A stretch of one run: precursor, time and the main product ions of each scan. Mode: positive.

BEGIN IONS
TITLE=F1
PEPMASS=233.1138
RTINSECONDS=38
84.043 100
216.941 94
84.957 93
116.070 74
198.932 67
162.077 61
145.050 60
86.097 52
186.968 51
188.928 45
160.109 42
END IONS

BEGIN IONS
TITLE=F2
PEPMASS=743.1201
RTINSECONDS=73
622.030 100
623.032 21
122.097 17
105.071 14
621.938 3
540.002 2
123.102 2
106.073 1
END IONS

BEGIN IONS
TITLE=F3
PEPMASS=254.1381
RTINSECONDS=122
234.951 100
216.941 15
235.953 14
105.071 12
198.928 9
236.948 9
236.129 9
158.926 4
203.940 4
169.930 3
84.082 3
204.940 3
174.980 3
230.933 3
248.937 2
END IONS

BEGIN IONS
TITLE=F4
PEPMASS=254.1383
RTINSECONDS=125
234.951 100
105.070 26
216.937 18
198.929 10
236.951 10
174.986 8
236.127 7
235.952 7
176.937 5
230.930 4
248.939 4
194.949 3
END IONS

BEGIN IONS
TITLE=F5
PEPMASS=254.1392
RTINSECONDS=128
234.951 100
216.940 18
105.071 16
198.930 15
235.952 7
236.948 7
236.130 4
148.113 4
204.944 4
217.943 4
158.934 3
174.986 3
169.934 3
239.933 3
END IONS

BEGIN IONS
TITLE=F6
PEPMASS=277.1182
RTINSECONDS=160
234.951 100
252.964 39
216.943 15
185.107 10
200.126 9
235.948 9
213.921 7
198.928 6
245.094 6
275.112 5
170.962 5
193.135 5
168.080 5
189.073 5
174.058 5
183.913 5
108.046 4
110.071 4
184.074 4
END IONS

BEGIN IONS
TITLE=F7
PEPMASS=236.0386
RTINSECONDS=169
162.055 100
210.042 17
192.036 14
134.059 13
144.045 13
220.031 10
116.050 8
228.053 7
107.049 7
218.011 7
198.930 7
216.946 6
146.060 6
208.005 6
226.045 6
148.078 5
160.077 5
END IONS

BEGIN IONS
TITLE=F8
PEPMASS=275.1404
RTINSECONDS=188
234.951 100
252.962 24
238.038 17
216.942 13
202.020 11
220.031 11
198.933 11
266.035 10
240.056 8
235.948 6
132.080 5
188.971 5
236.956 5
208.054 4
230.011 4
230.929 4
END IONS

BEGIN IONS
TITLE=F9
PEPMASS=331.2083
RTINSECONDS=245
331.208 100
329.193 14
312.253 5
271.056 3
95.087 3
265.095 2
END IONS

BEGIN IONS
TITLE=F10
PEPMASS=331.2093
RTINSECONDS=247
331.209 100
329.193 23
312.259 6
107.048 4
294.247 4
END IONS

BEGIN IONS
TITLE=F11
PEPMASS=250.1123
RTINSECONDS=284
182.049 100
134.045 44
165.022 16
183.051 9
250.111 8
194.049 7
167.026 7
152.056 6
184.044 5
107.037 4
204.131 4
234.952 3
122.986 3
109.052 3
END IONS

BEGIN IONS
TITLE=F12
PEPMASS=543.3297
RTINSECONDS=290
543.332 100
525.321 7
481.330 5
184.072 5
368.869 5
END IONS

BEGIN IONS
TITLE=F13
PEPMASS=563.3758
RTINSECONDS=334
563.377 100
525.321 5
515.227 2
446.857 2
543.333 2
END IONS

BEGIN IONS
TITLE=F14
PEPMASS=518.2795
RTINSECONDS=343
449.258 100
431.246 79
467.269 77
413.237 35
450.260 31
465.253 31
468.275 23
432.251 22
495.263 21
414.240 14
485.279 8
395.223 8
466.257 7
447.239 7
496.270 5
451.261 5
469.274 3
493.249 3
513.276 3
486.282 3
415.244 3
110.072 2
515.344 2
END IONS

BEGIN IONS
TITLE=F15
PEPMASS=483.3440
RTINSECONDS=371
483.344 100
437.265 14
438.274 5
428.859 4
293.901 3
449.253 3
END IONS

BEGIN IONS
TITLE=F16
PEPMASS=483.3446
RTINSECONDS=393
483.345 100
481.331 19
END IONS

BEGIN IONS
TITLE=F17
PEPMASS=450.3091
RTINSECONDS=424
115.039 100
247.242 44
361.279 36
447.289 35
131.003 28
419.187 28
339.221 27
END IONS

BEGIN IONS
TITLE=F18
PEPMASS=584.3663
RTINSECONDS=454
561.348 100
579.355 58
562.348 40
580.358 18
558.017 10
563.348 9
493.274 8
562.281 7
279.226 6
561.252 6
543.341 6
379.262 5
397.257 5
END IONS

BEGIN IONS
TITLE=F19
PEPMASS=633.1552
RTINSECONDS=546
633.151 100
357.068 32
301.060 20
356.074 17
299.059 16
285.006 16
355.066 16
225.049 15
300.060 15
223.065 14
358.067 12
373.092 11
371.099 10
287.006 9
286.011 9
226.062 8
361.026 7
158.969 6
73.050 5
431.089 5
227.043 5
END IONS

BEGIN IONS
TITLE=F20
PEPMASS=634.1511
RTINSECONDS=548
634.154 100
223.064 21
357.068 19
358.071 18
301.059 17
356.070 15
299.063 14
225.052 14
359.068 14
287.007 14
373.102 13
285.006 12
355.073 11
227.041 9
361.028 9
224.060 9
END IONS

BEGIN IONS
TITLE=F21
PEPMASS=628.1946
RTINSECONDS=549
355.070 100
223.064 53
299.062 52
285.010 38
356.070 28
371.102 24
359.027 24
225.045 21
357.066 20
73.047 12
297.083 12
300.061 12
224.063 11
167.056 11
373.090 11
281.051 10
286.009 10
287.007 8
372.103 8
301.062 8
360.029 8
429.088 6
226.044 5
149.045 5
303.019 4
227.031 4
625.046 4
91.058 4
266.998 4
282.051 3
361.028 3
298.086 3
445.115 3
431.089 3
358.071 3
END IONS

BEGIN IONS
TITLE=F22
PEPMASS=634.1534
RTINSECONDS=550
634.150 100
357.068 18
301.058 17
358.070 12
226.953 9
355.070 9
356.072 8
376.073 7
END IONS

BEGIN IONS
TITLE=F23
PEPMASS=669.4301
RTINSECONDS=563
669.430 100
87.045 15
646.420 8
END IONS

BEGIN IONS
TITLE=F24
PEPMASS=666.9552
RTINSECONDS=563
87.045 100
646.921 40
END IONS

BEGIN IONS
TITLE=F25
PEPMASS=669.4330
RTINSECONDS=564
669.430 100
87.046 19
646.425 7
646.930 6
203.129 4
END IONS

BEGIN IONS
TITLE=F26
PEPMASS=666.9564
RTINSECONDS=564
87.045 100
646.925 30
END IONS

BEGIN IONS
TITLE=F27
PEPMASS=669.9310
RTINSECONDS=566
669.936 100
87.044 16
646.435 11
184.887 8
END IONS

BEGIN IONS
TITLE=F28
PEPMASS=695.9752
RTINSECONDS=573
87.045 100
675.445 44
175.131 34
675.944 33
117.087 32
261.169 30
203.127 27
END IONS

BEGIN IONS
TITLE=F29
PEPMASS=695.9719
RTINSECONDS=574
87.043 100
200.120 22
END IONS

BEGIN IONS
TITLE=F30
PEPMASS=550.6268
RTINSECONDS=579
550.630 100
184.890 12
280.908 4
547.388 4
END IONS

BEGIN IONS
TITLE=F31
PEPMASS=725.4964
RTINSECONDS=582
87.045 100
725.489 61
203.128 24
200.123 20
496.326 15
447.298 13
554.876 13
394.210 12
399.228 12
467.318 12
END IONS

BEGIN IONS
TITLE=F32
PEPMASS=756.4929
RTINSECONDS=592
756.495 100
87.044 17
203.126 11
734.494 4
261.170 4
200.124 3
754.518 3
END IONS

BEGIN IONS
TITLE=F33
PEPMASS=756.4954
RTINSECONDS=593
756.498 100
87.045 13
733.477 5
200.123 5
203.128 4
733.979 3
117.090 3
145.085 2
705.480 2
END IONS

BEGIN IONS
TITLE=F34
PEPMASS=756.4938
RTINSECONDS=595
756.493 100
87.045 27
203.127 7
261.170 3
733.502 3
117.094 3
417.238 2
END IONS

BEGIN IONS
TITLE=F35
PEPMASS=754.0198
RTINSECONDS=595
87.044 100
203.128 40
200.121 15
END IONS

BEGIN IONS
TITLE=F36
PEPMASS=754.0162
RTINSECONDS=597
87.044 100
203.131 48
475.284 21
733.996 20
END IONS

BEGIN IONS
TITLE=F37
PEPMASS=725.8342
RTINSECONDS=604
725.836 100
496.331 14
438.287 12
389.250 12
409.266 11
467.310 11
679.456 10
621.415 9
447.294 8
380.248 8
117.091 7
87.043 7
563.377 6
175.131 6
564.382 6
525.350 6
380.753 6
186.125 5
505.334 5
244.167 5
525.852 5
612.419 4
233.176 4
554.374 4
583.391 4
409.777 4
157.124 4
467.812 4
583.897 4
342.220 4
496.831 3
273.174 3
555.360 3
313.202 3
545.364 3
END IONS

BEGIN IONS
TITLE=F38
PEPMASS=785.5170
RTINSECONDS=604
785.518 100
87.044 21
783.875 16
783.546 9
117.090 4
261.170 4
203.127 4
145.087 3
200.118 3
707.456 2
END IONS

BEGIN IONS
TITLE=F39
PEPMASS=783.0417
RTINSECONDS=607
87.045 100
781.187 69
200.122 47
725.488 38
203.129 37
261.172 34
725.833 28
780.517 23
229.143 23
525.343 23
END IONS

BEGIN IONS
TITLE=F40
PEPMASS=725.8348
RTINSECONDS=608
725.834 100
438.290 13
679.456 12
409.270 11
389.249 10
496.331 10
380.248 8
409.771 8
563.380 8
447.297 8
117.092 6
505.335 6
525.356 6
438.793 6
215.146 5
583.398 5
621.417 5
467.312 5
525.855 5
371.238 5
233.172 5
175.134 5
554.371 4
157.124 3
554.867 3
313.197 3
496.837 3
612.422 3
87.046 3
524.347 3
622.419 3
410.266 3
564.380 3
603.409 3
680.463 3
END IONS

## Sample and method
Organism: Mus musculus
Mass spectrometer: maXis
Preparation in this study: C18 reversed-phase UHPLC, Bruker maXis Impact QTOF, positive polarity LC-MS/MS.
Method: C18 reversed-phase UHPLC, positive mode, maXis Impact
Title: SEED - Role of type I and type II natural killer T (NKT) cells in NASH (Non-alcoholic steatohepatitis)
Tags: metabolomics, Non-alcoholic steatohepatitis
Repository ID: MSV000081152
